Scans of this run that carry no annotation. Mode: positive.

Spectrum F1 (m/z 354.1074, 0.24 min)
      m/z       int
===================
  97.0290      1307
 143.0190      2337
 145.0379      1976
 155.0185      1444
 161.0292      1620
 165.0427      1171
 167.0169      2176
 169.0322      2054
 174.0428      2663
 175.0478      1083
 183.0441      1088
 184.0561      1078
 185.0311      1878
 187.0405      1903
 203.0403      4318
 215.0402      1263
 221.0496      1166
 245.0505      9999
 257.0499      2108
 263.0604      5605
 264.0572      1088
 305.0694      2005

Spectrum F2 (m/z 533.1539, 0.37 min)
      m/z       int
===================
 170.0343       440
 182.0344      1345
 191.0381      3418
 200.0438      2561
 209.0517       417
 242.0548       395
 254.0572       413
 261.0281       720
 263.0595      3010
 272.0648      4362
 279.0403      1095
 281.0696      2029
 321.0505      1207
 323.0810       424
 332.0865       399
 344.0854       876
 353.0909      4880
 354.0982       418
 362.0956      9999
 363.0602       683
 363.0999       917
 381.0764       371

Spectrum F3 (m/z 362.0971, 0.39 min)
      m/z       int
===================
  85.0297      1637
  97.0307      3381
  98.9776      1529
 127.0383      4216
 145.0499      3252
 152.0219      1737
 158.9952      2365
 161.0296      1675
 163.0618      1744
 177.0052      2451
 182.0327      6503
 189.0059      2351
 191.0387      9999
 200.0431      3191
 201.0058      4248
 219.0174      2251
 237.0261      2258
 261.0273      5727
 279.0390      9403
 281.0688      1758
 305.0863      2245
 347.0956      2834

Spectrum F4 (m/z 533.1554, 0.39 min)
      m/z       int
===================
 182.0340      2546
 191.0391      4021
 192.0424       376
 200.0438      2391
 209.0485       324
 242.0579       356
 254.0517       486
 261.0271       610
 263.0594      2734
 272.0648      3672
 279.0407       867
 281.0700      2093
 321.0512      1359
 323.0794       318
 332.0867       477
 344.0866       898
 353.0906      4599
 362.0962      9999
 363.0620       312
 363.0991       673
 364.0942       403
 381.0691       493

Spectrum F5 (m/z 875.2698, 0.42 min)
      m/z       int
===================
 272.0623       257
 353.0888       438
 362.0969      9999
 363.1001      1051
 533.1525      1422
 533.6544       631
 534.1591       236

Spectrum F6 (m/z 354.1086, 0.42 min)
      m/z       int
===================
 143.0208      1326
 145.0350      1295
 155.0179      2209
 161.0303      3459
 163.0469      1439
 173.0314      2805
 174.0450      1439
 175.0337      1110
 183.0513      1700
 185.0310      1526
 187.0467      1870
 197.0288      1958
 203.0387      2051
 227.0414      1321
 245.0498      9999
 246.0500      1079
 247.0547       925
 259.0524      2055
 263.0625      4995
 287.0608      1911
 305.0721      1382
 306.0757      1197

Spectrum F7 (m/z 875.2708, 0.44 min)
      m/z       int
===================
 353.0923       348
 362.0964      9999
 363.0996       703
 364.0940       204
 533.1537      1413
 533.6538       470

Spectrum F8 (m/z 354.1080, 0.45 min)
      m/z       int
===================
  97.0313      2597
 139.0265       961
 143.0177      1500
 153.0423      1067
 169.0349      3383
 170.0376      1394
 173.0322      1795
 174.0459      3447
 183.0516      2888
 185.0310      3811
 187.0445      1795
 188.0487      1111
 203.0407      1036
 209.0245      1243
 211.0458      1374
 239.0445      1626
 245.0512      9999
 246.0536      1199
 247.0532      1330
 257.0477      2084
 263.0609      7299
 306.0699       891

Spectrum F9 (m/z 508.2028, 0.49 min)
      m/z       int
===================
 103.0583       247
 120.0813      9999
 121.0840       800
 131.0510       627
 138.0538       247
 145.0484       240
 149.0593       917
 166.0860      7983
 167.0883       975
 200.0412       446
 203.0205       201
 279.0395       284
 365.1068      1872

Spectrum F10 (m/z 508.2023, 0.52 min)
      m/z       int
===================
  91.0344       253
 103.0524       452
 107.0476       376
 120.0813      9999
 121.0831       893
 127.0376       471
 131.0492       464
 145.0506       466
 149.0619      1177
 161.0380       331
 163.0650       336
 166.0863      6733
 166.1167       381
 166.1456       385
 167.0909       452
 168.1005       279
 197.0073       279
 253.0006       298
 263.0602       433
 264.0645       464
 279.0391       338
 365.1042      3816

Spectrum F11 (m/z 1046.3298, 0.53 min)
      m/z       int
===================
 163.0639       420
 325.1128       969
 343.1247       516
 360.1601       243
 362.0962      9999
 363.0968       662
 365.1047      1606
 366.1096       213
 366.1379       201
 533.1550      4790
 533.6558      1816
 534.1516       839
 704.2021       209

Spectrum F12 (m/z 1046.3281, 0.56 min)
      m/z       int
===================
 163.0594       530
 325.1115       767
 343.1188       415
 360.1461       451
 362.0977      9999
 363.0977       816
 364.0947       356
 365.1051      2224
 366.1147       227
 533.1568      4357
 533.6564      1489
 534.1510       660
 534.6632       256
 704.7089       223

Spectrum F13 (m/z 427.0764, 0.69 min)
      m/z       int
===================
 158.9959      1481
 170.9938      1579
 176.9788       818
 177.0064      1658
 179.0233       973
 185.0130      1833
 188.9992      1128
 191.0382      1326
 201.0058      1770
 213.0054       881
 219.0188      1227
 224.0448       825
 231.0247       797
 237.0349      1615
 261.0279      5063
 263.0573       748
 279.0390      9999
 280.0402      1488
 307.0295      1185
 321.0483       804
 347.0894       818
 362.0982       740

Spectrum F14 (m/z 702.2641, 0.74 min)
      m/z       int
===================
  85.0293       249
  91.0396       763
 115.0406       262
 145.0496      1319
 163.0598      4257
 164.0683       425
 182.0090       213
 183.0420       257
 261.0273       306
 263.0572       244
 272.0672       991
 281.0683      1125
 322.0450       246
 325.1143      1765
 332.0868       657
 343.1231       640
 344.0892       335
 353.0916      2434
 362.0956      9999
 363.0956       745
 365.1045      2248
 644.0021       236

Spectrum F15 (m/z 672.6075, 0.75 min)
      m/z       int
===================
 152.0223       729
 163.0550       586
 179.0365       624
 182.0392      1459
 191.0387      2027
 251.0685      1215
 261.0288      1590
 263.0601      1227
 272.0668      4204
 273.0708       624
 279.0359      1249
 281.0715      1872
 321.0479      2254
 344.0830      1122
 353.0926      4299
 362.0973      9999
 375.0553       845
 380.0221       597
 483.1071       934
 502.0496       597
 552.1417       690
 622.0366       762

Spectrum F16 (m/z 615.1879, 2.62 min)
      m/z       int
===================
 129.1008       355
 191.0229       393
 192.9417       363
 209.0739       299
 225.0342       322
 228.1360       408
 301.0810      1380
 302.0743       984
 322.0780       288
 337.1061      9999
 338.1114      3012
 350.1419       307
 364.0035       419
 371.0656       580
 373.8643       374
 376.0443       322
 478.4751       326
 481.0915       310
 505.0367       322
 595.2316       318

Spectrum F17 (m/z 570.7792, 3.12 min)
      m/z       int
===================
 110.0722      6625
 153.1048      1608
 156.0768      9999
 181.1330      1291
 183.1482      1775
 187.0704      1457
 201.1076      2583
 212.1425      1385
 240.1347      2949
 241.1189      1546
 258.1473      1341
 270.1125      1274
 298.1766      2683
 327.1685      1686
 353.2137      2331
 355.1980      1463
 370.2058      1346
 371.2285      3532
 413.2387      1625
 468.2793      1670
 538.2303      2036
 553.3738      1418

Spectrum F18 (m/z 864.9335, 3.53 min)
      m/z       int
===================
 116.0704      2402
 157.1042      1675
 183.1490      9999
 187.1093      1213
 197.1278      3027
 211.1452      2834
 212.1453      1742
 215.1389      9252
 243.1335      2396
 295.1432      2232
 298.1766      7568
 313.1504      2529
 327.1638      1305
 370.1707      4375
 396.1928      1511
 413.2304      1420
 424.1829      1262
 441.2122      3051
 776.1337      1583
 804.4152      1462
 804.6580      2420
 804.9108      1918

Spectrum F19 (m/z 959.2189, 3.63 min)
      m/z       int
===================
  86.0974       657
 143.1192       282
 183.1488      2544
 184.1530       219
 189.1239       870
 211.1434      2263
 212.1427       335
 286.1765      9999
 287.1809      1710
 314.1468       219
 493.0673       248
 563.9138       227
 728.4008       240
 787.8776       422
 788.1004       468
 830.1242       270
 830.6434       236
 839.3820       265
 853.9123       227
 858.6481       687
 858.8999       637
 900.1669       230

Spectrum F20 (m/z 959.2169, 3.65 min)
      m/z       int
===================
 183.1502      2192
 184.1566       320
 187.1403       447
 189.1249      1100
 211.1432      2207
 212.1465       354
 286.1764      9999
 287.1809      1982
 401.2392       356
 412.2196       377
 468.8739       333
 493.7575       312
 622.0166       323
 653.9662       351
 729.3463       596
 734.8145       338
 805.1442       372
 826.3525       426
 830.8915       436
 857.6680       421
 858.9038       447
 859.7613       315

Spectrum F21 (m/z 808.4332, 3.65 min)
      m/z       int
===================
 136.0784      4043
 183.1492      4282
 205.1174      5590
 211.1445      8417
 212.1025      3654
 230.1114      4924
 252.1081      5385
 280.1645      9999
 282.1843      3757
 365.2023      4519
 426.2390      3757
 427.7097      3549
 448.2291      4289
 450.2077      4599
 476.2360      9179
 476.7401      5893
 519.2678      5307
 572.3344      3462
 578.2715      7094
 691.3530      8466
 692.3535      3686
 729.4000      7372

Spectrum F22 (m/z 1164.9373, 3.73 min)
      m/z       int
===================
 126.0551       619
 138.0533      3742
 144.0648       388
 168.0653      4218
 169.0694      1494
 186.0765      1529
 204.0856      4741
 272.1708       406
 366.1387      9999
 366.1869       399
 367.1400      2939
 373.2040       427
 470.2770       388
 546.3483       438
 569.2402       541
 570.2242       523
 649.7645       388
 785.1243       406
 862.4708       502
 933.4998       530
1151.0662       413
1155.1200       558

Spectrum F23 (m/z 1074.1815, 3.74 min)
      m/z       int
===================
 133.0631       410
 183.1486      1850
 189.1263       922
 211.1437      1808
 244.0943       539
 286.1764      9999
 287.1777      1479
 288.1861       735
 385.2512       787
 386.2477       355
 659.2618       345
 718.3022       353
 775.0070       377
 829.0371       331
 846.3693       523
 902.0514       482
 902.4059       541
 903.8561       490
 959.1185       358
 978.7751       369
 978.8079       417
 979.1340       458

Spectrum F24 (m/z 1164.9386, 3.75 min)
      m/z       int
===================
 126.0549      1295
 138.0557      4663
 138.0876       784
 139.0539       770
 168.0673      3039
 169.0658      1688
 186.0754      2234
 204.0857      9662
 205.0912      1904
 233.0767       819
 237.1374       707
 252.1088      1394
 292.0941       756
 366.1389      9999
 367.1475      1617
 448.2240       770
 715.0325       714
 740.8301       826
 862.5007       938
 901.8214       770
1110.9705      1008
1111.2593       973

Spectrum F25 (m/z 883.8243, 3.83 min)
      m/z       int
===================
 136.0768      6772
 169.1322      9320
 183.1465      6562
 199.1799      6152
 205.1206      9120
 211.1433      4924
 227.1760      6782
 252.1076      7519
 280.1648      8583
 298.1731      7089
 341.2152      7895
 365.2082      7260
 448.2239      5810
 572.3354      6371
 589.3166      5112
 639.8611      5146
 729.4052      9999
 730.4141      5390
 753.9006      9076
 804.4335      6713
 862.4822      8935
 863.4799      5483

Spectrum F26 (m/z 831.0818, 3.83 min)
      m/z       int
===================
 157.0572       834
 159.0751      1894
 183.1498      3405
 189.1203      1642
 211.1457      2678
 258.1108      1359
 285.2049       688
 286.1768      9999
 287.1747      3215
 340.1521       745
 385.2325       783
 386.2461       809
 460.2060       752
 465.9406       783
 517.2280       771
 560.9717       695
 602.6471       688
 608.0669       651
 654.3117       821
 816.3674       707
 828.7270       726
 829.0320       707

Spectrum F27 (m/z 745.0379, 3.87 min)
      m/z       int
===================
 157.0620       732
 183.1512      1383
 184.1452       859
 211.1428      1977
 242.0769      2968
 286.1739      9999
 287.1887       626
 347.1181      1154
 366.1065       605
 398.1397       798
 434.1508       956
 478.8472       554
 482.1465       605
 495.9634       666
 501.0181       600
 506.2623       681
 532.9794       574
 590.0322       630
 601.2903       579
 629.3382       814
 637.0121       818
 669.2659       884

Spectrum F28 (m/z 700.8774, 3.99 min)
      m/z       int
===================
  86.0993      3086
 110.0732      3828
 136.0757      1177
 155.0903      1241
 183.1487      1675
 197.1271      3195
 199.1816      9999
 200.1854      1738
 211.1472      1972
 212.1003      2096
 214.1532      2160
 224.1142      1130
 227.1750      4099
 228.1314      1241
 252.1158      1826
 254.1086      1183
 266.1247      1850
 308.1596      1622
 313.1460      1710
 361.1963      1311
 464.2243      1710
 644.0127      1352

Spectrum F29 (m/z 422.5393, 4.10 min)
      m/z       int
===================
 131.0026      7411
 134.9946      4106
 153.0110      2649
 167.0218      9999
 199.0220      3808
 205.0713      2529
 220.9222      3125
 224.0002      3034
 244.0758      3274
 246.0590      2917
 259.0855      3244
 265.0559      3005
 269.9839      2678
 278.9653      2798
 284.8235      2678
 311.2091      2649
 311.9820      2619
 331.1833      2500
 331.9527      2739
 340.2286      2649
 351.1863      2529
 361.0087      2558

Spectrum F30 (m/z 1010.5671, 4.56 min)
      m/z       int
===================
 169.1342      9999
 197.1275      8246
 205.1192      7665
 211.1438      3471
 230.1117      4990
 280.1649      6791
 282.1812      5844
 298.1747      5483
 325.1863      9838
 396.2258      9027
 415.2538      4187
 426.2341      5898
 448.2270      5214
 509.3056      4638
 553.8152      3049
 566.3299      4763
 572.3332      4997
 572.8337      3589
 622.3839      4895
 729.4088      4638
 862.4718      4062
 863.4813      3479

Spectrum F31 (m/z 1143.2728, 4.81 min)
      m/z       int
===================
 183.1490      5156
 198.1225      2368
 211.1443      2607
 226.1188      9999
 280.1631      2186
 309.1581      2330
 323.1716      5331
 327.1673      3059
 354.1790      2971
 355.2320      3154
 426.2349      2336
 436.2535      3388
 440.2467      2380
 453.2440      2070
 511.2841      4182
 598.3010      2724
 624.3727      5639
 696.4097      2314
 697.3661      2929
 862.4804      3117
1051.5940      5849
1052.6029      4006

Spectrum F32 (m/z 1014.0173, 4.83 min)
      m/z       int
===================
 183.1502      2851
 197.1280      1626
 198.1246      1802
 199.1805      1452
 205.1178      2096
 211.1443      2268
 226.1189      9999
 227.1204      1672
 309.1535      2123
 323.1719      2981
 327.1683      2270
 354.1757      3086
 355.2379      1808
 426.2361      1529
 436.2564      2820
 453.2473      1608
 511.2866      2981
 598.3063      1776
 624.3696      2539
 696.4086      1593
 697.3696      2246
 862.4791      2037

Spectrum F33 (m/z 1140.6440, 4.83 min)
      m/z       int
===================
 183.1481      3877
 197.1288      2671
 205.1168      2420
 211.1426      2209
 226.1186      9999
 309.1537      2062
 323.1726      3857
 327.1680      3386
 354.1755      4362
 355.2323      2842
 426.2314      2373
 436.2537      4199
 440.2481      2031
 453.2446      2350
 511.2850      4416
 572.3293      2398
 624.3734      5449
 625.3726      2749
 862.4772      2624
 952.5219      2597
1051.5922      5322
1052.6008      3935

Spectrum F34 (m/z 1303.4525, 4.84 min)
      m/z       int
===================
 183.1489      4099
 211.1453      3186
 226.1181      9257
 309.1552      3398
 323.1735      2759
 327.1676      4960
 355.2354      2881
 426.2348      2905
 436.2543      5654
 440.2455      2610
 511.2875      9999
 512.2906      2455
 572.8293      2510
 624.3723      7460
 625.3709      3608
 697.3679      2912
 784.9381      2390
 862.4828      2827
1051.5950      7099
1052.5936      2851
1143.6476      5390
1144.6610      2425

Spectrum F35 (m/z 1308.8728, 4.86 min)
      m/z       int
===================
 159.0899      2289
 169.1354      2156
 183.1499      2636
 226.1189      9999
 227.1771      2156
 280.1648      2143
 309.1544      2932
 327.1627      2330
 354.1799      2895
 355.2322      2534
 440.2546      2378
 448.2338      2920
 511.2861      5551
 572.3327      2846
 624.3633      3183
 696.4190      2186
 784.9326      3051
 862.4692      2355
 863.4750      2427
1051.5970      4299
1143.6512      3471
1144.6526      3154

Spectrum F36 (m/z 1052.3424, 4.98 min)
      m/z       int
===================
 110.0702      1327
 115.0846      1448
 126.0565      1361
 138.0543      1487
 183.1481      4272
 197.1252      1297
 198.1255      3737
 204.0878      2043
 211.1453      4096
 217.1334      1835
 226.1187      9999
 227.1183      2474
 245.1276      1428
 268.1646      1709
 323.1712      2600
 324.2342      1295
 340.1664      1418
 354.1777      1798
 436.2515      1848
 453.2425      2276
 598.3052      2014
 716.3619      1282

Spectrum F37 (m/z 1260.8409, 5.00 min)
      m/z       int
===================
 115.0859      1505
 183.1493      3195
 198.1245      1636
 211.1438      4382
 226.1189      9999
 227.1192      1521
 245.1254      1893
 261.1183      1824
 268.1649      2339
 282.1828      2087
 323.1752      1865
 367.2355      3103
 410.2369      2771
 436.2560      4489
 453.2482      1986
 460.2190      1448
 466.2480      1471
 473.2358      2844
 566.3276      2095
 598.3094      2030
 624.3671      2176
 625.3777      1390

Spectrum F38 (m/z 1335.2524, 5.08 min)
      m/z       int
===================
 168.0668      1955
 169.1352      2673
 183.1507      2937
 197.1252      1932
 211.1427      3266
 226.1185      9999
 245.1278      2242
 268.1617      3462
 323.1662      2254
 340.1603      1949
 366.1412      1656
 408.2616      2112
 410.2400      1782
 436.2520      3977
 453.2435      1794
 465.2174      1926
 473.2368      3737
 480.3170      2710
 511.2794      2213
 567.3225      1590
 624.3693      2326
 975.5478      1675

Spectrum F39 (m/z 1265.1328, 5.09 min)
      m/z       int
===================
 101.0702      2136
 115.0884      3086
 169.1330      2522
 183.1492      5214
 197.1264      2092
 198.1278      2656
 211.1423      2322
 226.1186      9999
 245.1340      2900
 268.1616      2314
 282.1850      2514
 323.1684      5356
 328.1682      2229
 340.1617      1907
 354.1785      2207
 367.2314      4636
 436.2524      4707
 566.3346      2442
 598.2953      2685
 624.3690      2600
 776.4593      1864
1059.6115      2171

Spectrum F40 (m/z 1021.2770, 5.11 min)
      m/z       int
===================
 110.0709      1656
 115.0852      1476
 169.1326      1688
 183.1492      5556
 198.1241      2307
 203.1196      1913
 211.1434      5029
 217.1319      1533
 226.1173      9999
 226.1522      1784
 274.0896      1401
 282.1820      1622
 309.1594      2196
 323.1707      3213
 339.2019      1312
 354.1775      2700
 366.1367      1348
 415.2668      1334
 436.2533      3252
 533.3080      1573
 624.3758      2619
 873.5507      1339

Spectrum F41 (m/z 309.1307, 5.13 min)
      m/z       int
===================
 114.0642       425
 130.9998       526
 139.8951       566
 142.0538       541
 168.9601       425
 175.0289       495
 202.9824       495
 212.8664       465
 220.8680       839
 228.9773       414
 237.1016      1426
 238.1119       627
 266.9619       708
 271.1679       546
 309.1286      9999

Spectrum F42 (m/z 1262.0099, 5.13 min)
      m/z       int
===================
 155.1167      2147
 183.1493      4594
 197.1282      1927
 198.1253      1758
 203.1202      4365
 211.1445      3186
 226.1185      9999
 226.1549      2075
 231.1142      2359
 310.2119      1756
 323.1711      2546
 327.1654      2793
 354.1773      1688
 408.2571      1979
 436.2531      5068
 470.2397      2049
 511.2859      3144
 598.2999      2347
 624.3732      2228
 697.3688      1715
1059.6195      2846
1060.6150      1699

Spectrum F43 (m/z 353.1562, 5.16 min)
      m/z       int
===================
 101.9952       313
 121.0983       255
 164.9860       247
 168.9608       281
 185.0301       273
 214.0396       230
 230.7769       221
 232.9073       287
 243.9394       336
 249.0562       264
 258.1091       233
 265.1744       253
 267.1179      1074
 267.1630       244
 286.9253       255
 288.8929       253
 294.1241       273
 296.1960       261
 301.0711       255
 314.1606       227
 337.2153       264
 353.1564      9999

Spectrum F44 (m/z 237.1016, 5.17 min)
      m/z       int
===================
  82.9785       391
  95.0927       721
 110.9731       406
 131.0024       422
 137.1017       513
 152.0486       604
 179.1295       498
 183.0692      2455
 201.0837      3054
 219.0910      3337
 221.0953       406
 237.0996      9999

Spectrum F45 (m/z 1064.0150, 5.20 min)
      m/z       int
===================
 110.0708      2018
 155.1189      2873
 169.1352      3083
 183.1492      6982
 197.1260      2350
 198.1236      4316
 203.1236      3628
 211.1433      5893
 226.1193      9999
 226.1539      2900
 245.1274      1784
 323.1715      5244
 327.1648      1874
 328.1674      2024
 340.1673      1848
 354.1784      2680
 436.2560      4877
 453.2474      1947
 511.2914      2446
 598.2967      1557
 624.3724      2968
 729.4011      1794

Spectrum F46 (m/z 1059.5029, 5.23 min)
      m/z       int
===================
 155.1173      2095
 169.1336      2629
 183.1501      4348
 197.1290      1394
 198.1250      2189
 203.1211      2032
 209.0952      1249
 211.1439      4294
 217.1317      1795
 226.1177      9999
 226.1548      1398
 309.1589      1551
 323.1708      3503
 327.1646      2005
 354.1764      2546
 436.2563      2375
 453.2479      1693
 470.2449      1535
 511.2863      2171
 598.3022      1308
 624.3729      2074
 862.4744      1498

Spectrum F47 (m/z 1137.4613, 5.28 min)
      m/z       int
===================
 115.0862      2323
 169.1003      2729
 169.1358      3552
 183.1505      5170
 211.1440      5034
 226.1207      9999
 227.1736      2245
 268.1587      2051
 323.1722      2262
 340.1604      3635
 367.2366      4089
 410.2411      2220
 437.2529      2159
 453.2521      2359
 473.2404      1881
 507.2251      1863
 511.2862      2099
 566.3270      2196
 572.3224      2407
 624.3785      2419
 912.5341      1985
 975.5614      2171

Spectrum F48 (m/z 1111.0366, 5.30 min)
      m/z       int
===================
 169.0981      1681
 169.1330      1815
 183.1488      3657
 197.1282      2484
 198.1244      1985
 211.1444      4636
 226.1200      9999
 227.1267      1726
 245.1306      1637
 268.1628      2221
 323.1726      2258
 327.1671      1477
 367.2337      1936
 410.2365      2481
 436.2551      2666
 453.2427      1811
 480.3163      1526
 511.2856      2033
 566.3214      1455
 578.2971      1669
 598.3062      1488
 911.4991      1434

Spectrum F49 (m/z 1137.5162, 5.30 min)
      m/z       int
===================
 169.1346      2043
 183.1503      3789
 197.1253      2171
 198.1232      2519
 211.1424      5556
 226.1168      9999
 227.1234      2281
 227.1739      2734
 261.1217      2893
 268.1677      2379
 280.1677      2403
 323.1722      3015
 354.1724      2489
 410.2392      3410
 436.2507      4314
 453.2543      2452
 473.2393      3174
 566.3257      3142
 624.3654      2722
 862.4733      2123
1059.6206      2116
1072.6077      2452

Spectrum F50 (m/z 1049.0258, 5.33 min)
      m/z       int
===================
 169.1331      2023
 183.1491      4934
 207.1134      1341
 211.1452      2995
 226.1179      9999
 227.1205      1313
 228.1306      1417
 245.1295      1334
 268.1629      1286
 323.1706      1744
 324.2264      1261
 327.1747      1255
 340.1585      1276
 354.1784      2365
 367.2359      1359
 410.2376      1459
 436.2551      3161
 453.2488      2673
 511.2888      1758
 624.3700      2416
 697.3617      1261
 729.4074      1215

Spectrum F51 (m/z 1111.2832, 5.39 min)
      m/z       int
===================
 115.0863      2293
 169.1322      2766
 183.1494      6039
 197.1284      2064
 198.1230      2724
 211.1478      4077
 226.1177      9999
 268.1629      3337
 282.1790      3147
 323.1703      2276
 327.1651      2109
 354.1829      2534
 367.2290      4633
 410.2372      2092
 436.2538      4250
 453.2440      2496
 493.2813      2103
 511.2878      2176
 598.3028      2159
 624.3635      2232
 911.5120      2658
 975.5629      2109

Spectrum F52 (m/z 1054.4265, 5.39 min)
      m/z       int
===================
 101.0752      1889
 115.0875      1728
 155.1171      1651
 169.1324      2093
 183.1497      3042
 197.1283      1655
 198.1224      4267
 203.1213      2033
 205.1196      1998
 211.1445      4575
 226.1184      9999
 227.1217      1368
 233.1250      1512
 245.1264      1599
 268.1632      1529
 310.2131      1550
 323.1718      3017
 354.1767      1529
 436.2540      1456
 452.2887      1477
 511.2780      1799
 862.4820      1554

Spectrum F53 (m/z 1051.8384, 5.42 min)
      m/z       int
===================
 101.0731      1907
 169.0989      1711
 169.1323      2257
 183.1494      3327
 197.1282      2285
 198.1271      2934
 203.1206      2505
 211.1430      2373
 212.1448      2878
 226.1179      9999
 309.1534      1484
 323.1695      2644
 339.2015      1512
 354.1803      1711
 410.2412      1628
 436.2541      4128
 453.2457      2424
 470.2431      1572
 507.2219      2102
 552.3141      1680
 624.3690      2849
 911.5015      1660

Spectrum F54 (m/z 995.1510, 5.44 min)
      m/z       int
===================
 115.0836      1374
 169.1371      1872
 183.1486      3884
 197.1286      1816
 211.1454      3454
 212.1421      1313
 217.1307      1532
 226.1189      9999
 268.1620      1352
 323.1700      2929
 436.2587      2353
 453.2489      2213
 470.2451      1705
 507.2323      1454
 511.2923      1335
 572.8308      1498
 578.2977      1900
 598.2953      1369
 671.3547      1152
 776.4719      1341
 862.4741      1437
 911.5146      1587

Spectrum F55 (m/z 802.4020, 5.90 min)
      m/z       int
===================
 188.0938       506
 189.1648       434
 220.0350      1357
 246.1121       407
 250.0442       627
 268.0587       452
 312.9792       542
 331.2164       466
 337.2743      9999
 338.2769      1398
 339.2890       470
 436.2640       434
 437.1948       425
 438.1281       407
 466.1280       707
 526.8721       448
 556.2987       622
 569.0862       533
 711.4121       430
 724.9813       425
 759.9842       470
 762.0115       479

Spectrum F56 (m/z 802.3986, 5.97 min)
      m/z       int
===================
 122.0598      1075
 140.0701       663
 152.0708      1791
 170.0826       546
 188.0924      1043
 220.0367      1835
 294.0730       685
 337.2740      9999
 338.2762      2012
 350.1422       495
 478.2963       586
 538.2936      2719
 539.2937       686
 556.3044      7944
 557.3054      3091
 558.3091       611
 586.3113      1492
 587.3185       883
 604.3220       870
 622.3339       423
 766.3748       807
 802.3983       667

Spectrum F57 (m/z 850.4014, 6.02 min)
      m/z       int
===================
 140.0703       827
 141.0711       922
 152.0719      2549
 159.0361       665
 188.0900      1296
 209.1312       766
 216.0597       727
 220.0395      1274
 294.0712      1889
 385.2728      9999
 386.2799      2052
 550.3455       699
 568.0616       676
 570.3075       743
 586.2889      1348
 587.2989      1335
 604.3056      8564
 605.3029      2436
 606.3035       939
 616.3044      1682
 634.3129      2303
 652.3375      1084

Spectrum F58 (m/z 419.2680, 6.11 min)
      m/z       int
===================
 211.1011      1301
 229.1116      1463
 247.1217      5380
 248.1246       510
 265.1326      9999
 266.1363      1083
 283.1433      1542
 401.2546       219
 419.2666       203

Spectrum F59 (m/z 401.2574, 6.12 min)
      m/z       int
===================
 211.1009      1357
 229.1107      1355
 247.1210      6064
 248.1258       589
 265.1323      9999
 266.1360       818
 283.1429      1361

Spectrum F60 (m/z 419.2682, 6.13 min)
      m/z       int
===================
 211.1017      1011
 229.1105      1811
 247.1219      5717
 248.1242       690
 265.1323      9999
 266.1350      1034
 283.1423      1102
 401.2507       238
 419.2664       344

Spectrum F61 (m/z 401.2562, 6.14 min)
      m/z       int
===================
 211.1001      1930
 212.1075       288
 229.1117      1804
 247.0797       213
 247.1221      5678
 248.1246       771
 249.1545       664
 265.1325      9999
 266.1355      1191
 283.1449      1461
 291.1686       246
 309.1725       542
 327.1900       301

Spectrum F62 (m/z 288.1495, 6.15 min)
      m/z       int
===================
  93.0704       348
 116.9953       442
 139.0165       339
 142.0022       371
 144.8957       368
 168.0839       358
 178.1063       335
 184.1151       432
 193.0822       352
 197.0932       364
 211.1019       561
 229.0832       342
 229.1093      1071
 230.1107       355
 230.1339       445
 233.1073       413
 247.1217      4245
 248.1267      1048
 249.1567       429
 265.1320      9999
 266.1348      1113
 283.1354      1032

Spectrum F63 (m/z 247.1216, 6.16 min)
      m/z       int
===================
  84.9604       987
 107.0704       997
 116.0021       806
 130.9950      1067
 131.0363       886
 134.0717       795
 163.0221      1027
 174.0618       886
 175.0625       846
 195.1189       775
 211.1019      1108
 213.1383       987
 215.0177       835
 217.0007       906
 228.8807      1117
 229.1145      2004
 229.2551       987
 231.1435      1188
 247.1220      9999

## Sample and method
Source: Homo sapiens
Instrument: maXis
Extract: methanol-water (4:1)
Material: breast milk
Method: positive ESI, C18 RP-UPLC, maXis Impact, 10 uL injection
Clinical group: healthy
